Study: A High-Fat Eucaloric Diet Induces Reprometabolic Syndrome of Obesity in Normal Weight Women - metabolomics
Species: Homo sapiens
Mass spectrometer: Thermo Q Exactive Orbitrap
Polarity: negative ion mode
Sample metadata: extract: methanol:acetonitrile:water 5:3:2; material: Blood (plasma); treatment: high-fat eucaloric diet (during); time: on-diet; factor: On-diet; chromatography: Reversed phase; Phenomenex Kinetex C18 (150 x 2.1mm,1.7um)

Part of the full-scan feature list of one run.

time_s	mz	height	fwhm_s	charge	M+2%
5	151.014	1.5e4	4	-	-
10	118.926	2.7e5	6	-	-
10	83.026	1.9e4	12	-	-
11	116.924	5.3e4	7	-	-
11	115.002	1.5e4	5	-	-
18	116.961	2.7e4	17	-	-
18	145.051	1.9e4	10	-	-
20	94.982	2.2e4	10	-	-
22	118.926	2.5e5	4	1	-
22	116.923	6.6e4	7	-	-
23	116.924	5.3e4	6	-	-
24	83.026	1.6e4	9	-	-
25	85.003	3.4e5	6	-	-
26	118.926	2.3e5	4	1	-
26	131.035	1.5e4	10	-	-
27	116.923	4.9e4	4	-	-
27	116.924	4.0e4	2	-	-
28	216.853	3.7e5	1	-	-
28	294.831	1.7e5	1	-	-
28	369.983	2.1e5	2	-	-
28	694.014	3.2e5	1	-	-
28	391.009	2.5e5	2	-	-
28	420.009	1.1e5	1	-	-
28	365.988	9.2e4	1	-	-
29	380.999	3.5e5	2	-	-
29	259.014	2.9e5	2	-	-
29	368.985	1.9e5	2	-	-
29	522.007	1.7e5	2	-	-
29	230.982	1.6e5	2	-	-
29	161.960	1.4e5	2	-	-
29	257.008	1.3e5	2	-	-
29	255.018	1.2e5	2	-	-
29	305.999	1.1e5	2	-	-
29	243.990	1.1e5	1	-	-
29	445.969	1.1e5	2	-	-
29	685.528	9.8e4	1	-	-
29	87.001	9.3e4	1	-	-
29	356.993	2.5e5	4	-	-
29	674.043	2.5e5	1	-	-
29	687.027	2.3e5	1	2	-
29	229.984	2.2e5	2	-	-
29	88.039	2.0e5	1	-	-
29	290.005	1.9e5	3	-	-
29	686.027	1.4e5	1	-	-
29	336.518	1.4e5	1	-	-
29	681.035	1.2e5	3	-	-
29	86.751	1.1e5	3	-	-
29	339.015	4.3e5	2	-	-
29	678.540	2.5e5	1	-	-
29	129.066	1.4e5	4	-	-
29	502.039	1.3e5	2	-	-
29	262.009	1.2e5	3	-	-
29	75.228	9.0e4	2	-	-
29	108.036	8.8e4	2	-	-
29	373.009	7.9e4	4	-	-
29	84.945	7.4e4	1	-	-
30	171.000	4.1e5	3	-	-
30	668.055	3.8e5	2	2	-
30	271.025	2.5e5	3	-	-
30	214.025	2.0e5	3	-	-
30	169.977	1.8e5	3	-	-
30	217.003	1.5e5	3	-	-
30	202.987	1.4e5	2	-	-
30	649.046	1.0e5	3	-	-
30	73.016	9.4e4	3	-	-
30	71.012	9.2e4	2	-	-
30	172.008	3.5e5	2	-	-
30	659.569	3.1e5	2	-	-
30	256.001	2.8e5	2	-	-
30	140.002	1.6e5	3	-	-
30	97.967	1.4e5	1	-	-
30	352.015	1.4e5	3	-	-
30	337.021	1.1e5	3	-	-
30	107.029	9.5e4	2	-	-
30	375.036	9.2e4	2	-	-
30	143.959	8.1e4	3	-	-
30	299.020	3.7e5	2	-	-
30	211.987	2.7e5	3	-	-
30	951.159	2.5e5	2	-	-
30	212.959	2.2e5	3	-	-
30	240.043	2.1e5	2	-	-
30	254.994	1.5e5	2	-	-
30	82.258	1.5e5	3	-	-
30	305.063	1.3e5	3	-	-
30	73.231	1.2e5	3	-	-
30	97.958	9.5e4	3	-	-
30	185.971	8.9e4	3	-	-
30	229.960	8.3e4	2	-	-
31	72.771	4.2e5	2	-	-
31	160.024	3.6e5	4	-	-
31	583.174	3.6e5	2	-	-
31	641.091	3.0e5	3	-	-
31	176.992	2.0e5	4	-	-
31	663.062	1.9e5	3	-	-
31	361.020	1.6e5	3	-	-
31	246.086	1.6e5	2	-	-
31	207.014	1.5e5	5	-	-
31	257.022	1.4e5	2	-	-
31	269.010	1.3e5	3	-	-
31	217.083	1.2e5	4	-	-
